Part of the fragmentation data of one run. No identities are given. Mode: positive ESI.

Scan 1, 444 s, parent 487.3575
mz  Abund
174.134  0.11
185.051  0.19
200.951  0.17
217.017  0.15
238.965  0.11
261.153  0.16
312.021  0.13
328.214  0.14
331.293  0.13
346.849  0.10
401.203  0.09
425.223  0.13
437.237  0.18
447.130  0.13
449.325  0.10
464.799  0.21
485.184  0.13
487.363  1.00

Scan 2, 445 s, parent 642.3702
mz  Abund
104.107  0.19
126.093  0.20
173.074  0.17
262.086  0.17
263.128  0.15
288.925  0.18
291.084  0.20
373.218  0.16
378.287  0.17
412.131  0.23
476.204  0.18
515.316  1.00
515.374  0.18
529.269  0.15
530.822  0.15
572.417  0.15
574.389  0.53
575.392  0.15

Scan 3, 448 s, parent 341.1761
mz  Abund
119.082  0.15
137.033  0.12
139.007  0.21
141.023  0.12
151.038  0.13
154.029  0.14
159.026  0.11
165.026  0.18
169.032  0.13
171.036  0.13
173.061  0.12
181.053  0.14
184.038  0.18
205.051  0.20
206.059  0.17
233.085  0.15
241.074  0.17
341.179  1.00

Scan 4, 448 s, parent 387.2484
mz  Abund
92.062  0.08
101.069  0.08
137.136  0.09
141.021  0.09
147.121  0.08
179.079  0.09
184.061  0.08
189.043  0.08
209.098  0.10
243.080  0.08
257.109  0.08
272.100  0.08
287.131  0.08
341.179  1.00
341.245  0.09
342.181  0.48
343.181  0.10
359.190  0.12

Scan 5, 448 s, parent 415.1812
mz  Abund
132.911  0.09
187.147  0.14
201.078  0.11
211.062  0.12
221.081  0.09
233.073  0.10
247.052  0.11
285.094  0.10
327.190  0.09
341.171  0.11
347.196  1.00
348.202  0.20
348.280  0.08
393.277  0.10
411.718  0.12
413.230  0.09
413.278  0.10
413.343  0.09

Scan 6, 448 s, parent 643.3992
mz  Abund
325.205  0.06
341.179  1.00
342.183  0.17
359.187  0.14
360.189  0.04

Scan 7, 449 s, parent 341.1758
mz  Abund
109.041  0.20
110.976  0.17
119.086  0.21
133.000  0.16
133.035  0.16
133.108  0.18
147.013  0.21
183.028  0.22
187.005  0.16
206.058  0.17
211.063  0.34
213.082  0.19
216.916  0.16
223.063  0.22
247.093  0.19
284.745  0.19
286.137  0.16
341.178  1.00

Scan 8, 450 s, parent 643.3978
mz  Abund
104.109  0.10
200.950  0.11
212.188  0.09
221.048  0.10
229.139  0.12
239.950  0.11
242.921  0.10
262.924  0.10
266.057  0.11
287.131  0.10
325.194  0.13
341.178  1.00
352.261  0.10
363.185  0.12
389.257  0.10
414.983  0.12
501.324  0.09
530.138  0.09

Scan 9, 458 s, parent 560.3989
mz  Abund
104.110  0.27
105.112  0.18
106.950  0.18
116.101  0.19
174.085  0.17
226.948  0.27
229.000  0.20
262.920  0.19
288.916  0.18
289.157  0.20
349.238  0.16
427.168  0.16
457.297  0.16
500.329  0.16
501.329  1.00
501.390  0.19
502.337  0.28
503.318  0.20

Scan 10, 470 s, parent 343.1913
mz  Abund
93.073  0.14
110.973  0.24
120.089  0.14
121.100  0.21
153.020  0.23
157.034  0.16
161.065  0.16
193.051  0.34
201.044  0.14
202.051  0.27
204.049  0.14
209.083  0.14
221.140  0.14
223.062  0.22
247.127  0.15
263.095  0.27
323.153  0.14
343.196  1.00

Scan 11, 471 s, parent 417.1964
mz  Abund
123.040  0.13
129.986  0.10
212.153  0.10
231.138  0.13
311.191  0.10
313.213  0.09
317.131  0.11
328.238  0.14
329.220  0.08
348.109  0.09
349.211  1.00
349.263  0.13
350.215  0.62
362.279  0.10
380.170  0.10
391.238  0.09
414.262  0.09
415.328  0.10

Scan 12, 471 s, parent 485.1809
mz  Abund
111.117  0.16
137.133  0.13
207.202  0.09
268.119  0.15
315.185  0.11
323.185  0.13
327.221  0.14
349.211  1.00
350.218  0.21
371.132  0.13
375.167  0.09
375.192  0.14
427.320  0.09
429.092  0.16
447.124  0.09
465.167  0.09
483.290  0.09
483.365  0.15

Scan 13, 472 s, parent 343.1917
mz  Abund
93.069  0.13
95.083  0.15
105.071  0.33
109.100  0.14
119.084  0.14
123.007  0.22
124.991  0.13
133.100  0.13
135.116  0.13
165.023  0.15
175.045  0.13
185.052  0.13
193.051  0.22
223.068  0.20
225.085  0.15
282.118  0.14
287.244  0.15
343.195  1.00

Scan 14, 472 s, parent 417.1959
mz  Abund
135.102  0.16
150.125  0.31
151.128  0.10
155.006  0.08
199.068  0.17
213.021  0.09
237.116  0.10
273.122  0.06
313.199  0.07
347.226  0.07
349.212  1.00
350.217  0.49
351.208  0.09
402.319  0.09

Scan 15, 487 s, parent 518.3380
mz  Abund
133.085  0.28
135.006  0.28
158.969  0.42
170.088  0.35
226.946  0.31
279.093  0.39
313.207  0.62
336.944  0.26
344.138  0.28
353.924  0.28
379.190  0.26
381.197  0.27
387.157  0.26
419.326  0.28
432.858  0.33
449.180  0.27
449.238  0.37
518.345  1.00

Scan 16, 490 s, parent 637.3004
mz  Abund
107.965  0.11
155.073  0.12
220.924  0.10
226.950  0.17
351.157  0.11
363.228  0.29
366.195  0.12
372.921  0.14
393.084  0.16
430.928  0.10
431.164  0.13
525.182  0.23
526.174  0.12
581.244  1.00
582.244  0.38
583.247  0.26
583.282  0.10
637.303  0.65

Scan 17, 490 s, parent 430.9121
mz  Abund
158.964  0.38
226.952  0.51
226.982  0.14
227.954  0.08
228.954  0.12
246.918  0.10
314.122  0.08
363.228  1.00
364.232  0.26
365.224  0.08
369.279  0.12
377.153  0.14
387.269  0.10
388.186  0.11
421.891  0.11
428.305  0.09
429.191  0.10
429.313  0.12

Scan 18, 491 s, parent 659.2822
mz  Abund
133.062  0.17
135.120  0.21
158.961  0.20
226.940  0.24
262.921  0.16
330.912  0.18
337.044  0.17
363.223  0.17
364.237  0.20
372.164  0.22
375.288  0.22
387.140  0.16
427.169  0.30
476.889  0.17
580.380  0.20
605.354  0.18
621.393  0.36
659.289  1.00

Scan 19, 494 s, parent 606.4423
mz  Abund
183.945  0.14
184.073  1.00
185.077  0.13
200.947  0.22
251.088  0.14
258.109  0.11
259.104  0.11
262.921  0.17
293.141  0.16
336.932  0.18
337.098  0.11
337.859  0.12
377.160  0.14
378.913  0.12
398.876  0.12
520.254  0.15
558.317  0.12
588.451  0.17

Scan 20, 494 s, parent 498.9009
mz  Abund
134.979  0.12
158.961  0.39
215.079  0.11
226.948  1.00
227.960  0.12
239.959  0.12
265.084  0.15
339.203  0.11
361.147  0.16
362.926  0.14
366.873  0.15
395.422  0.14
401.301  0.12
430.907  0.15
496.349  0.12
496.833  0.15
497.263  0.13
497.328  0.30

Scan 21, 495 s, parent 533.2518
mz  Abund
193.087  0.05
201.114  0.05
215.141  0.04
225.135  0.05
253.161  0.04
289.127  0.04
375.227  0.05
457.226  0.05
473.276  0.08
474.305  0.04
504.248  0.04
505.259  0.11
515.093  0.04
515.247  0.59
516.249  0.24
517.252  0.14
531.362  0.05
533.257  1.00

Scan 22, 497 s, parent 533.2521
mz  Abund
226.948  0.10
249.184  0.13
377.118  0.13
467.289  0.10
475.365  0.10
476.212  0.13
489.263  0.10
496.878  0.10
499.285  0.14
506.273  0.10
514.236  0.15
514.405  0.10
515.242  0.91
515.373  0.10
516.255  0.44
518.237  0.18
531.243  0.25
533.257  1.00

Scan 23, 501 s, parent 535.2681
mz  Abund
129.986  0.11
139.110  0.10
158.960  0.10
214.942  0.10
226.949  0.14
251.012  0.11
262.925  0.11
371.090  0.11
433.191  0.10
473.302  0.11
505.264  0.10
507.259  0.10
507.286  0.15
516.227  0.10
516.435  0.11
533.248  0.26
533.337  0.10
535.270  1.00

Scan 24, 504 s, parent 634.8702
mz  Abund
173.075  0.13
214.143  0.17
220.105  0.20
226.949  1.00
262.927  0.15
276.933  0.17
288.934  0.12
328.230  0.16
362.927  0.35
363.924  0.13
371.216  0.11
430.913  0.22
498.888  0.14
499.177  0.14
503.357  0.18
608.897  0.13
615.461  0.12
631.382  0.15

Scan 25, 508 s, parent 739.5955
mz  Abund
158.970  0.08
184.072  0.09
226.952  0.14
278.921  0.07
296.956  0.07
313.191  0.09
332.953  0.07
347.237  0.08
348.975  0.09
381.297  1.00
382.298  0.26
383.297  0.12
386.924  0.09
395.901  0.07
432.346  0.08
517.919  0.07
580.413  0.09
736.454  0.06

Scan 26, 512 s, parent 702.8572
mz  Abund
158.966  0.18
200.949  0.15
216.916  0.23
226.952  1.00
256.956  0.13
304.910  0.33
356.153  0.18
362.926  0.61
364.924  0.13
367.136  0.20
372.898  0.17
381.183  0.13
408.884  0.13
488.889  0.13
620.851  0.16
699.482  0.17
699.998  0.20
700.361  0.16

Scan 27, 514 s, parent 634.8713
mz  Abund
90.975  0.14
121.101  0.13
129.988  0.18
158.961  0.35
226.950  1.00
227.953  0.17
271.001  0.25
273.185  0.15
294.940  0.19
336.924  0.14
357.360  0.14
362.930  0.18
371.190  0.15
378.918  0.17
430.987  0.21
503.394  0.13
575.357  0.13
632.450  0.14

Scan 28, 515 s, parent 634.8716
mz  Abund
158.962  0.29
184.072  0.10
223.088  0.11
226.952  1.00
227.956  0.09
228.958  0.09
263.127  0.10
277.179  0.10
287.137  0.10
294.936  0.11
362.926  0.12
385.226  0.09
430.917  0.09
475.247  0.11
479.317  0.10
531.311  0.11
569.309  0.10
573.414  0.12

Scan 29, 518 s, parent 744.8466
mz  Abund
158.960  0.08
177.015  0.10
200.953  0.22
226.961  0.08
265.956  0.10
336.929  0.21
337.927  0.07
385.232  1.00
386.244  0.32
389.300  0.08
404.257  0.07
404.924  0.19
424.922  0.08
540.913  0.13
573.438  0.07
660.818  0.07
741.376  0.15
742.433  0.08

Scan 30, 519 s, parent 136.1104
mz  Abund
93.044  0.14
93.069  0.13
94.071  0.17
95.090  0.15
106.066  0.12
108.085  0.04
118.065  0.08
120.079  0.45
121.087  1.00
121.886  0.05
122.091  0.28
122.158  0.08
123.086  0.13
124.075  0.13
134.099  0.15
136.111  0.33

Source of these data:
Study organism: Scleractinia
Acquired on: maXis
Preparation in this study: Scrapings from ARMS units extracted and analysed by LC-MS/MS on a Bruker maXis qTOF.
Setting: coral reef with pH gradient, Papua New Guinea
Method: maXis qTOF LC-MS
Material: ARMS unit scrapings
Dataset: Papua New Guinea pH gradient ARMS
MassIVE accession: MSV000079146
